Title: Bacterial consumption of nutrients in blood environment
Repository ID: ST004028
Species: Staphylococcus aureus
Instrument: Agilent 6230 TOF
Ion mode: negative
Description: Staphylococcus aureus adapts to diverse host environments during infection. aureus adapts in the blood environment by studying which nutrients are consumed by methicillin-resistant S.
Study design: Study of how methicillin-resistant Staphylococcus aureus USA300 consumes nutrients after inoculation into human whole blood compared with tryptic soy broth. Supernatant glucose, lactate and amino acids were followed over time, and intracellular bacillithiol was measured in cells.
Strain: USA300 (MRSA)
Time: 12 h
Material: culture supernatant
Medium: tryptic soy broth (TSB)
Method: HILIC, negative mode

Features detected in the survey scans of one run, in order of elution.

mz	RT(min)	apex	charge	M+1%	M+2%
164.835	1.77	6.6e3	-	-	-
610.196	1.77	6.4e3	-	-	-
484.207	1.79	2.2e4	-	-	-
298.138	1.79	2.0e4	-	-	-
290.087	1.79	1.9e4	-	-	-
419.167	1.79	1.8e4	-	-	-
160.841	1.79	1.8e4	-	-	-
796.313	1.79	1.7e4	-	-	-
201.801	1.79	1.7e4	-	-	-
462.026	1.79	1.3e4	-	-	-
361.125	1.79	1.2e4	-	-	-
96.922	1.79	1.2e4	-	-	-
193.814	1.79	7.6e3	-	-	-
173.055	1.81	3.2e4	-	-	-
1053.871	1.81	3.2e4	-	-	-
187.018	1.81	2.6e4	-	-	-
405.152	1.81	2.4e4	-	-	-
374.146	1.81	2.2e4	-	-	-
376.140	1.81	1.5e4	-	-	-
601.254	1.81	1.1e4	-	-	-
882.278	1.82	1.6e4	-	-	-
481.158	1.82	1.2e4	-	-	-
138.979	1.84	4.3e4	-	-	-
935.338	1.84	4.1e4	1	48	-
404.998	1.84	3.6e4	-	-	-
759.223	1.84	3.3e4	-	-	-
620.930	1.84	3.2e4	-	-	-
844.240	1.84	2.8e4	-	-	-
599.124	1.84	2.7e4	-	-	-
315.057	1.84	2.7e4	-	-	-
330.050	1.84	1.9e4	-	-	-
953.348	1.84	1.8e4	-	-	-
686.174	1.86	3.2e4	-	-	-
496.134	1.86	3.0e4	-	-	-
168.986	1.86	2.5e4	-	-	-
377.013	1.86	2.2e4	-	-	-
487.123	1.86	2.1e4	-	-	-
316.037	1.86	1.9e4	-	-	-
856.227	1.86	1.9e4	1	41	-
480.080	1.86	1.5e4	-	-	-
